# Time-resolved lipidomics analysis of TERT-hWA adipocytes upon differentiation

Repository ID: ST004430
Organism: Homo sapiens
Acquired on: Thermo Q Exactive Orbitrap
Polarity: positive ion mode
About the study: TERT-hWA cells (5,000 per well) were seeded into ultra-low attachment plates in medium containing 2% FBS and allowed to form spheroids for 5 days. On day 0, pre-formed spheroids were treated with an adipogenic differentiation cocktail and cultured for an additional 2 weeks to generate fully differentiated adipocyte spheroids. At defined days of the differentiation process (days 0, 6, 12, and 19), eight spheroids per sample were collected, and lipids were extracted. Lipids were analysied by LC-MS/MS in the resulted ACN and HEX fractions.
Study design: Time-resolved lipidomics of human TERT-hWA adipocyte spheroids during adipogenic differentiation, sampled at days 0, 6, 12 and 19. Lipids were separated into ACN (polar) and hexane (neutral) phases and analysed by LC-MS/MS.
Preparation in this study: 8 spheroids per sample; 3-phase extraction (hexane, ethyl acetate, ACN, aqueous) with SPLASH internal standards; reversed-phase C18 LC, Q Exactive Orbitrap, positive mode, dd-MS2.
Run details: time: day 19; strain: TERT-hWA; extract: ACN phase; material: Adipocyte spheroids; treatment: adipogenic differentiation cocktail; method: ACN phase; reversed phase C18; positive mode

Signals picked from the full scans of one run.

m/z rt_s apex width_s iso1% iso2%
576.557 674 5.4e4 13 - -
384.348 674 4.5e4 53 - -
798.598 674 4.1e4 13 - -
560.472 677 1.1e5 16 - -
304.212 677 4.8e4 370 - -
422.385 677 4.2e4 45 - -
541.452 677 4.1e4 45 - -
986.530 680 1.0e5 27 50 -
760.473 680 5.5e4 21 - -
918.543 682 1.9e5 27 49 -
766.536 682 1.6e5 16 43 -
624.521 682 1.1e5 16 - -
629.477 682 9.4e4 13 - -
779.081 682 8.1e4 19 - -
1054.519 682 7.0e4 21 - -
908.515 682 6.7e4 16 - -
876.570 682 6.4e4 29 - -
286.274 682 3.8e4 61 - -
840.526 685 1.5e5 24 53 -
771.574 685 1.2e5 21 75 -
760.679 685 1.1e5 27 - -
867.547 685 6.8e4 21 - -
760.699 685 5.3e4 13 - -
326.269 685 4.1e4 35 - -
830.491 688 1.8e5 19 46 -
898.478 688 1.1e5 16 - -
832.584 688 8.4e4 24 - -
966.468 688 7.4e4 13 - -
824.536 688 6.7e4 16 - -
858.600 688 5.8e4 13 - -
976.500 688 4.5e4 13 - -
342.301 688 4.3e4 97 - -
327.382 688 3.8e4 27 - -
265.180 688 3.6e4 24 - -
320.244 688 3.4e4 40 - -
812.519 690 1.1e5 13 - -
689.533 690 1.0e5 19 - -
794.570 690 6.9e4 11 80 -
692.523 690 6.4e4 13 - -
820.462 690 6.0e4 11 - -
348.238 690 4.8e4 29 - -
598.506 690 4.7e4 16 - -
408.311 690 4.7e4 115 - -
286.202 690 4.6e4 62 - -
420.260 690 4.4e4 94 - -
336.238 690 4.4e4 27 - -
513.372 693 5.2e4 86 - -
452.338 693 4.5e4 45 - -
308.207 693 3.8e4 27 - -
330.170 693 3.7e4 16 - -
455.314 696 3.9e4 56 - -
738.624 698 8.0e4 11 - -
352.234 698 5.0e4 263 - -
643.492 698 4.2e4 11 - -
278.269 698 4.1e4 21 - -
312.253 698 4.1e4 131 - -
281.165 698 4.0e4 19 - -
752.561 701 1.5e5 16 - -
300.254 701 4.0e4 21 - -
404.265 701 3.7e4 19 - -
309.284 704 3.5e4 13 - -
317.136 706 3.7e4 16 - -
389.347 709 4.8e4 32 - -
302.233 709 3.6e4 19 - -
453.326 712 1.2e5 1897 - -
311.185 712 4.2e4 19 - -
610.626 714 1.7e5 16 - -
1096.048 714 1.6e5 13 80 -
596.610 714 1.1e5 16 - -
949.796 714 8.3e4 16 - -
748.586 714 5.7e4 51 - -
333.000 714 3.6e4 19 - -
426.842 717 8.0e4 311 - -
400.234 717 4.3e4 107 - -
265.180 717 4.1e4 35 - -
532.532 720 7.1e4 19 - -
800.617 720 5.4e4 37 - -
562.819 720 5.1e4 255 - -
712.236 722 1.4e5 13 67 -
750.539 722 1.2e5 16 47 -
572.848 722 7.7e4 400 - -
494.831 722 6.6e4 379 - -
709.826 722 4.5e4 32 - -
271.227 722 4.4e4 107 - -
340.930 722 4.3e4 27 - -
698.793 722 4.0e4 24 - -
330.170 722 3.9e4 62 - -
772.524 725 7.2e4 16 - -
373.140 725 4.8e4 193 - -
476.906 725 3.5e4 21 - -
631.471 728 1.0e5 16 - -
390.249 728 4.2e4 43 - -
474.489 730 6.6e4 16 - -
312.231 730 4.1e4 32 - -
257.100 730 3.5e4 29 - -
752.561 733 1.3e5 19 - -
612.558 733 1.2e5 11 - -
814.497 733 9.9e4 16 - -
549.489 733 9.6e4 11 - -
766.575 733 6.8e4 35 - -
